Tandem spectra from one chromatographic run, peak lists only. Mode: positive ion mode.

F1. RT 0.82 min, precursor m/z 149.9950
78.002:999 79.007:34 84.013:36 93.999:87 96.015:458 109.048:38 112.012:219 121.997:115

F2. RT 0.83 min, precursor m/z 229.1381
70.032:108 84.997:999 86.066:187 116.044:274 127.007:53 144.078:96 173.061:63

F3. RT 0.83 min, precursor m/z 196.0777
79.022:266 91.024:213 95.019:197 98.031:255 107.020:999 109.038:295 118.037:255 121.038:356 133.041:317 135.052:202 137.035:249 149.011:348 150.069:637 151.016:654

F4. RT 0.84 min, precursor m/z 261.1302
84.013:999 86.065:760 97.994:83 114.029:68 130.025:243 132.077:212 142.025:215 152.084:104 169.064:110 170.095:91 193.993:97 198.093:311 206.088:123 244.102:167

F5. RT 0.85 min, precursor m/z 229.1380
69.036:38 70.032:228 72.048:59 84.014:33 84.997:999 86.065:317 116.043:586 127.007:99 144.078:89 173.060:53

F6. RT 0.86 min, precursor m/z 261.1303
84.013:999 86.065:756 102.027:74 114.028:73 130.025:249 131.026:73 132.077:212 142.026:305 152.083:107 169.064:118 170.096:164 198.094:466 206.086:132 244.101:134

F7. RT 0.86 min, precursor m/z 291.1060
84.014:46 86.029:143 97.995:43 98.031:102 100.010:119 109.995:48 114.027:999 115.029:48 120.054:55 124.012:67 128.008:299 132.039:88 142.026:318 160.037:43

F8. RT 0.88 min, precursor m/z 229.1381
69.035:38 70.032:369 71.036:35 72.048:85 84.013:41 84.997:458 86.065:470 116.044:999 117.047:35 127.007:87 144.077:52

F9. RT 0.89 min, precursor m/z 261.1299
84.013:999 84.998:64 86.065:730 114.027:98 130.025:251 132.077:172 142.026:248 152.084:144 169.065:105 170.094:87 198.093:271 199.097:56 206.088:101 244.102:119

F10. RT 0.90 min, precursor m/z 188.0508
91.024:213 98.031:35 99.015:43 115.027:400 116.033:72 117.031:156 118.038:999 119.041:62 142.041:226 143.049:709 144.056:231 146.036:289 155.037:45 170.039:105

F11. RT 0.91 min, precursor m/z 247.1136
84.013:682 84.997:283 86.029:194 98.031:599 99.015:835 100.017:129 114.028:999 116.043:106 117.028:72 126.030:96 132.041:133 140.045:178 186.056:106 203.099:111

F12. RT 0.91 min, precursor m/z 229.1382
70.032:417 72.048:147 84.014:79 84.997:143 86.065:550 116.043:999 117.044:46 127.007:79 128.009:42

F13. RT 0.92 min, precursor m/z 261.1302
84.013:999 86.065:730 114.028:92 120.053:53 130.024:200 132.076:219 142.026:193 152.084:134 169.065:82 170.096:89 197.108:55 198.093:355 206.086:68 244.104:120

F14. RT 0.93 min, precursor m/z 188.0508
91.024:214 98.031:32 99.015:53 115.027:367 116.032:67 117.031:181 118.038:999 119.041:79 142.041:242 143.049:744 144.056:260 146.036:300 155.038:46 170.039:104

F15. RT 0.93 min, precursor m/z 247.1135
84.013:570 84.997:399 86.029:195 98.030:632 99.014:897 100.017:87 114.027:999 116.043:83 117.028:95 126.029:74 132.041:94 140.046:113 186.058:67 203.099:73

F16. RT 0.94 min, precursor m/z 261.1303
84.013:999 86.066:734 87.069:66 102.025:66 114.028:89 130.024:179 132.077:257 142.025:164 152.084:96 156.042:60 169.064:85 170.097:111 198.094:419 244.102:99

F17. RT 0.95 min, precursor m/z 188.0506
91.024:211 98.031:35 99.015:50 115.027:365 116.033:80 117.031:162 118.038:999 119.041:65 142.041:244 143.049:693 144.056:263 146.036:309 155.037:48 170.039:99

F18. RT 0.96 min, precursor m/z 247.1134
84.013:552 84.997:435 86.029:215 98.030:553 99.015:999 100.016:80 114.027:957 115.031:69 116.044:43 117.027:115 132.040:99 134.057:43 140.045:43 203.100:74

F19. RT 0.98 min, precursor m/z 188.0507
91.024:190 115.027:372 116.032:67 117.031:167 118.038:999 119.041:47 142.041:247 143.049:675 144.056:237 146.036:294 155.037:54 170.039:93

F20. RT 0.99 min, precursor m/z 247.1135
84.013:595 84.997:412 86.029:205 98.031:593 99.015:928 100.017:57 114.027:999 115.032:64 116.043:100 117.027:71 127.005:36 132.040:161 144.078:38 203.099:72

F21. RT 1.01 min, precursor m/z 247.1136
84.013:541 84.997:311 86.029:222 98.030:551 99.015:804 100.018:44 114.027:999 115.032:73 116.044:71 117.028:64 132.040:129 144.078:33 187.075:37 203.100:65

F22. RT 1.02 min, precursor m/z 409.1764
99.015:98 146.036:358 188.051:999 189.055:165 192.046:140 194.061:158 205.079:191 210.058:119 242.087:257 260.098:195 325.128:123 373.152:286 391.163:227 409.173:100

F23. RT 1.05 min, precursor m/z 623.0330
289.931:52 331.943:87 351.950:56 393.963:163 413.970:106 415.966:105 455.983:148 457.981:62 475.989:192 477.984:345 540.004:962 541.008:112 558.014:279 623.032:999

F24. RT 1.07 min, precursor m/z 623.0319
331.943:62 351.952:61 353.946:50 393.964:148 413.970:129 415.965:115 455.982:138 457.975:46 475.988:166 477.986:290 540.003:767 541.005:86 558.014:249 623.031:999

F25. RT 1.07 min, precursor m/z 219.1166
84.013:641 86.067:135 98.029:212 99.014:867 103.026:77 104.039:77 107.031:322 108.040:832 154.099:106 159.057:193 170.048:108 185.062:926 186.069:999 187.073:157

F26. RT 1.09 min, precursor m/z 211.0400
77.008:64 79.020:67 84.014:999 84.928:152 110.030:78 110.065:53 111.976:62 118.040:60 120.018:58 120.056:65 146.040:56 147.030:105 164.050:58 209.110:60

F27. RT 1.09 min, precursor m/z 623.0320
289.930:48 331.945:84 351.951:52 353.948:46 393.962:171 413.969:90 415.966:101 455.983:120 475.988:176 477.985:330 540.004:802 541.004:64 558.016:255 623.032:999

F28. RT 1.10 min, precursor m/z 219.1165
72.011:98 84.013:854 91.023:98 97.995:96 98.029:270 99.014:999 105.044:130 107.032:190 108.039:543 148.987:111 158.048:162 169.040:138 185.061:503 186.069:919

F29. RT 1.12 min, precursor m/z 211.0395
84.013:999 84.927:195 84.999:144 85.016:168 95.056:152 108.022:69 111.975:74 119.056:80 120.055:135 147.051:77 163.031:98 164.046:100 165.054:111 168.013:83

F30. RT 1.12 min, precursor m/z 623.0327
289.930:44 331.943:99 351.951:63 393.964:199 413.970:119 415.965:120 455.983:129 457.978:48 475.991:178 477.986:256 540.005:855 541.005:77 558.016:234 623.033:999

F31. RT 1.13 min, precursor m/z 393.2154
116.043:96 150.068:173 164.084:138 188.051:92 198.094:98 210.095:88 212.111:140 216.106:294 230.123:999 231.125:98 307.153:321 309.168:452 355.177:213 357.191:115

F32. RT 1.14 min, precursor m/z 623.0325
289.932:59 331.944:71 351.951:64 353.946:44 393.964:122 413.970:100 415.966:76 455.984:138 475.989:154 477.984:276 540.003:840 541.010:94 558.015:283 623.033:999

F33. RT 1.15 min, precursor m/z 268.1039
70.031:84 97.047:197 99.016:97 120.054:396 130.059:161 135.032:93 136.037:999 137.042:145 150.031:97 152.059:170 154.028:91 180.057:146 208.080:184 268.100:224

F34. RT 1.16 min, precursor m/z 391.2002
116.042:102 150.068:185 164.084:149 198.095:118 210.097:88 212.110:195 216.106:350 230.123:999 231.125:102 307.154:300 309.169:431 339.180:92 355.175:209 373.190:75

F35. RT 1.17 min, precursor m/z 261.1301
84.013:999 85.017:51 86.065:721 87.067:36 102.027:67 114.027:85 130.025:189 132.076:155 142.026:334 152.084:111 169.064:155 170.098:54 198.093:299 244.101:84

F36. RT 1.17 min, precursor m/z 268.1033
97.046:139 98.945:89 102.028:115 105.042:98 120.054:270 121.059:100 130.060:98 135.031:71 136.037:999 152.058:61 180.058:114 207.096:60 208.079:94 268.104:244

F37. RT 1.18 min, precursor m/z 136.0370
91.993:133 94.010:49 109.022:102 116.905:87 119.007:999 120.011:149 136.037:704

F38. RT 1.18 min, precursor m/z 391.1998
116.043:87 150.068:206 164.085:191 182.098:103 198.093:111 212.110:189 216.105:323 230.122:999 231.127:105 307.154:330 309.169:343 339.179:141 355.178:277 357.192:98

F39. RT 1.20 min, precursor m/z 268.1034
70.032:124 84.014:161 102.026:92 107.022:94 120.055:215 130.061:377 136.037:999 137.040:112 148.990:108 152.059:216 180.057:138 190.031:111 208.079:325 268.104:320

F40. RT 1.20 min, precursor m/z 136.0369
66.996:48 91.023:99 91.996:195 109.020:79 119.008:999 128.164:48 136.037:702

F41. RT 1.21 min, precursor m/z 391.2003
150.067:232 164.085:153 198.094:107 210.095:79 212.110:204 216.106:277 230.122:999 231.128:118 242.088:81 307.153:269 309.168:303 339.183:82 355.177:315 357.192:94

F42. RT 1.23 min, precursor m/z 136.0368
91.024:85 91.994:245 94.010:53 109.024:125 110.007:57 119.008:999 120.011:112 136.036:585

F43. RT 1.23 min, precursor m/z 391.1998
116.044:85 150.068:219 164.086:142 182.097:72 198.095:77 212.111:169 216.105:261 230.122:999 231.125:134 307.153:338 309.170:359 355.176:245 357.190:99 373.186:70

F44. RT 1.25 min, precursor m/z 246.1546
84.013:194 84.997:999 86.000:67 86.029:50 86.065:48 98.031:107 99.014:149 114.027:107 116.043:33 144.078:109 169.064:31 187.074:69 246.156:70

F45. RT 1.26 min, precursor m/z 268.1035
70.031:142 84.013:283 97.048:159 107.022:118 120.053:379 130.061:284 134.047:160 136.037:999 137.015:114 152.057:194 180.056:231 190.030:185 208.077:276 268.104:187

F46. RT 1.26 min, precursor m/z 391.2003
116.043:75 150.067:162 164.085:138 198.094:122 212.109:197 216.105:336 229.139:66 230.122:999 231.125:112 242.088:69 307.153:350 309.168:344 355.177:311 357.192:101

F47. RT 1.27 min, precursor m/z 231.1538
70.031:384 72.048:999 84.013:146 84.997:36 85.018:37 86.066:565 87.069:34 98.947:59 99.014:81 116.043:883 117.046:87 124.053:36 127.007:211 128.008:73

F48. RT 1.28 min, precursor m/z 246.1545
84.014:169 84.997:999 86.002:69 86.065:45 98.032:95 99.015:147 114.027:66 142.025:40 144.078:99 156.040:32 187.078:83 246.153:59

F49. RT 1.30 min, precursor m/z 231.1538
70.031:465 72.048:999 84.013:135 84.999:66 86.065:463 87.066:36 97.994:38 99.013:41 105.039:39 116.043:899 117.046:41 127.006:298 128.006:82 132.075:40

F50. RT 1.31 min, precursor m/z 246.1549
84.014:147 84.997:999 86.001:31 86.065:51 98.031:61 99.015:167 114.029:59 122.005:44 129.051:33 144.079:73 146.035:41 187.078:67 246.153:72

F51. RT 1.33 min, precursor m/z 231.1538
70.032:250 72.048:999 73.051:42 84.013:166 84.996:70 86.066:338 87.068:40 91.026:37 95.021:43 99.015:76 116.043:587 127.007:201 129.002:41 132.078:68

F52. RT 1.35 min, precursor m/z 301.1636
84.013:156 97.995:234 99.015:112 109.073:219 115.023:999 128.008:123 133.075:197 136.038:233 137.038:149 151.088:137 154.100:124 166.099:191 184.113:300 220.135:168

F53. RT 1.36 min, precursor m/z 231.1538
70.032:378 72.048:999 84.013:263 86.065:385 87.068:69 97.995:56 98.030:52 99.015:160 116.043:778 117.044:57 127.007:302 128.008:90 132.076:48 186.083:50

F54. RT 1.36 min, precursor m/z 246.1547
84.013:119 84.050:33 84.997:999 86.001:37 98.031:51 99.015:129 122.004:33 144.078:84 187.077:66 246.155:60

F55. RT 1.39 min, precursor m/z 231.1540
70.032:231 72.048:999 84.012:464 86.066:215 97.994:130 98.028:120 99.015:380 99.993:199 109.037:177 116.043:970 117.046:130 127.006:984 128.009:147 183.067:112

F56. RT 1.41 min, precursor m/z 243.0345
84.013:145 84.997:893 99.013:143 109.001:91 118.988:87 121.002:999 122.006:93 136.998:222 146.984:171 164.996:173 168.019:71 179.013:244 225.022:810 226.028:76

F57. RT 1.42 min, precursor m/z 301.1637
84.014:260 91.022:117 97.994:194 109.074:131 110.069:118 115.023:999 128.008:119 133.077:335 151.089:178 154.100:312 166.100:217 169.099:125 184.114:259 220.137:205

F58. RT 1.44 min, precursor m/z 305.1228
81.998:398 84.013:361 100.010:792 114.028:237 128.009:999 132.041:343 133.076:258 142.025:273 146.021:642 166.101:551 178.051:241 184.113:451 202.026:231 220.137:390

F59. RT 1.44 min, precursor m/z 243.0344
84.997:722 99.015:85 107.993:62 109.000:78 118.986:67 121.002:999 122.005:98 136.998:228 144.078:72 146.984:170 164.996:192 179.014:210 225.022:743 226.027:70

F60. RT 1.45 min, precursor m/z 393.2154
150.068:277 164.085:165 180.081:112 182.097:136 198.094:205 210.094:114 212.110:226 216.105:546 230.122:999 307.153:311 309.170:573 339.180:150 355.177:286 357.192:151

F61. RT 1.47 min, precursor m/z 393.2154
150.068:363 164.085:151 182.097:137 198.095:216 210.095:115 212.110:198 216.105:582 230.122:999 231.125:115 307.154:403 309.169:635 339.183:108 355.176:219 357.192:162

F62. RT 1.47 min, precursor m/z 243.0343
81.001:74 84.014:105 84.997:766 99.015:87 109.000:120 118.986:71 121.002:999 136.998:178 144.079:71 146.984:160 164.996:163 179.013:209 225.023:618 226.025:55

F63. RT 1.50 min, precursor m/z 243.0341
84.012:114 84.997:999 97.994:88 99.014:154 107.991:61 118.985:103 121.002:805 134.070:81 136.999:197 146.984:195 164.996:220 168.019:68 179.013:230 225.022:538

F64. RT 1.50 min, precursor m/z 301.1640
84.013:208 95.056:129 97.996:172 109.072:144 110.069:141 115.023:999 127.007:123 133.077:308 142.061:131 151.088:277 154.100:196 166.101:237 184.113:227 220.137:224

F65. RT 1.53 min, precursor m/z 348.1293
91.023:90 119.022:232 125.998:487 127.006:264 183.072:165 184.072:147 185.079:999 186.084:92 198.057:145 212.080:94 217.062:142 245.059:754 261.055:130 304.137:218

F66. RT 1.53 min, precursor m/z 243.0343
83.017:104 84.014:116 84.997:999 99.015:116 101.031:62 121.001:398 128.008:59 136.999:62 144.077:78 146.984:62 164.993:51 185.061:54 187.079:128 225.023:211

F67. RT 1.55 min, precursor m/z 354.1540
120.052:60 125.041:42 125.998:33 127.008:35 132.056:28 178.026:31 192.049:33 224.083:188 253.101:37 280.077:96 283.112:29 306.131:31 336.143:68 354.154:999

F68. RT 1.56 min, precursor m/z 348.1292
91.024:162 119.021:183 125.999:587 127.006:244 170.059:190 183.073:151 184.070:96 185.078:999 186.083:94 198.056:148 212.083:85 245.059:716 246.061:100 304.135:112

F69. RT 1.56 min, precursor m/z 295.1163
84.013:665 99.016:151 103.025:154 119.021:268 120.054:949 121.002:320 121.060:121 131.024:146 133.054:121 136.050:999 186.072:146 189.054:209 212.076:212 230.100:204

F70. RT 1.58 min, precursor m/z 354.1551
84.013:35 97.994:50 125.041:65 127.005:31 178.012:50 184.069:39 188.053:32 224.082:107 252.080:46 280.076:55 336.143:91 337.146:33 352.137:43 354.155:999

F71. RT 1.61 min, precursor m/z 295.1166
74.027:116 84.013:417 91.024:244 99.015:111 102.027:107 119.024:198 120.054:999 121.002:139 131.024:106 136.051:889 157.075:137 162.033:103 170.075:95 189.053:121

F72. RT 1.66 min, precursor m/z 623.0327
289.932:52 331.942:61 351.952:89 393.964:164 395.959:44 413.970:86 415.965:97 455.983:127 475.989:167 477.986:282 540.004:786 541.006:90 558.016:230 623.032:999

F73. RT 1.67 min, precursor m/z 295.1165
84.013:554 91.024:355 99.012:168 119.025:332 120.054:697 121.002:385 136.051:999 137.054:130 157.075:184 162.033:173 166.062:127 186.074:138 189.056:175 277.139:111

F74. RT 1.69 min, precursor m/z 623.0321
289.932:44 290.916:44 331.945:91 351.951:67 393.963:189 413.970:113 415.967:92 455.983:173 475.989:174 477.985:313 540.005:880 541.006:88 558.015:286 623.032:999

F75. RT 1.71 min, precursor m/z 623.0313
289.929:71 331.944:101 351.954:71 393.964:214 413.970:121 415.967:102 455.980:161 457.979:64 475.988:209 477.984:343 540.004:861 541.010:93 558.013:259 623.032:999

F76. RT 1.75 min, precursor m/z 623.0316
289.931:56 331.946:89 351.951:48 393.963:155 413.969:80 415.967:79 455.982:140 457.980:41 475.988:138 477.985:288 540.004:699 541.009:81 558.015:219 623.032:999

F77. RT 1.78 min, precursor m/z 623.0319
331.943:87 351.950:54 353.946:46 393.964:178 413.971:104 415.966:111 455.982:141 457.978:57 475.991:155 477.985:311 540.004:831 541.010:104 558.015:224 623.032:999

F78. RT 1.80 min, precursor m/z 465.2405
127.024:174 162.033:382 164.048:157 166.099:153 180.044:298 184.113:234 192.045:517 202.125:214 210.059:340 220.137:999 221.141:178 228.071:232 241.064:230 259.078:376

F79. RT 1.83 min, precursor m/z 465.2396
127.023:208 162.032:332 164.049:135 166.101:159 180.044:281 184.112:366 192.045:459 202.125:155 210.058:399 220.137:999 221.140:160 228.070:254 241.067:143 259.078:295

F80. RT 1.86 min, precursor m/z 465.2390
84.012:180 127.024:219 162.033:271 166.100:152 180.047:180 184.114:354 192.045:452 193.043:131 210.058:333 220.137:999 221.140:147 228.070:377 241.067:253 259.078:222

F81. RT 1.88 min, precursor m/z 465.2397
127.025:233 162.032:258 166.102:175 180.044:244 184.114:340 192.047:317 193.046:136 202.127:140 210.058:272 220.137:999 221.141:145 228.070:229 241.066:193 259.077:276

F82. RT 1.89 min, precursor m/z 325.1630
84.996:64 97.995:132 99.014:87 111.028:78 120.054:68 124.015:85 125.997:65 152.010:83 185.078:115 217.020:50 225.088:75 280.139:86 323.148:328 325.162:999

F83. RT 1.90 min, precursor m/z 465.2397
84.013:179 127.025:245 162.032:308 164.049:205 180.045:345 184.113:357 192.046:526 202.127:183 210.058:227 220.136:999 221.142:212 228.071:279 241.068:252 259.077:418

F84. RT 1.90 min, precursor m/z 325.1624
84.016:121 97.993:103 127.003:71 128.007:65 129.040:60 152.010:150 180.009:65 185.077:121 199.016:63 207.081:86 225.088:86 309.153:69 323.149:440 325.163:999

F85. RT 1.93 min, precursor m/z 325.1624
81.001:65 84.998:68 110.041:96 124.012:122 127.009:104 146.037:71 149.078:66 152.012:76 163.100:61 164.051:74 185.078:87 225.088:109 323.147:319 325.162:999

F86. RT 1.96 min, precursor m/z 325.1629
71.051:61 123.052:98 127.007:130 130.975:83 133.005:74 149.086:74 152.012:235 163.101:62 185.077:107 225.090:69 229.140:78 307.122:63 323.145:642 325.164:999

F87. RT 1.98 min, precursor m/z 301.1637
81.038:102 84.013:132 85.993:79 97.994:251 105.041:125 107.057:124 109.074:159 115.023:999 133.076:186 151.089:146 154.099:122 166.101:176 184.113:198 220.137:126

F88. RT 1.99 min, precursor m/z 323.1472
86.067:90 97.993:129 105.041:70 120.054:74 121.002:166 124.011:123 130.978:107 152.011:147 180.010:73 184.067:88 186.094:90 213.092:78 223.057:75 323.147:999

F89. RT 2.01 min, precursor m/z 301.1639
81.038:60 84.013:69 91.023:74 97.994:199 105.041:82 107.057:63 109.073:110 115.023:999 133.076:136 151.088:114 154.099:70 166.101:53 184.113:96 220.137:68

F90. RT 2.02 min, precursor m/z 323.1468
84.013:88 84.998:63 86.066:154 105.041:75 121.001:91 128.007:129 140.044:62 152.010:126 162.033:87 164.052:67 185.074:77 264.116:80 280.155:69 323.147:999

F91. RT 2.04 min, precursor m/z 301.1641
81.038:37 84.012:66 85.993:40 91.024:38 97.994:222 105.042:55 107.056:40 109.073:89 110.069:48 115.023:999 133.076:132 151.089:111 166.100:38 283.152:73

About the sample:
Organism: Amanita gemmata
Acquired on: impact HD
This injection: extract: methanol; setting: wild collected, mushroom festival, rural; material: mushroom fruiting body tissue
Data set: Mount Pisgah Mushrooms 2019 Samples
Tags: Mushrooms, Mount Pisgah
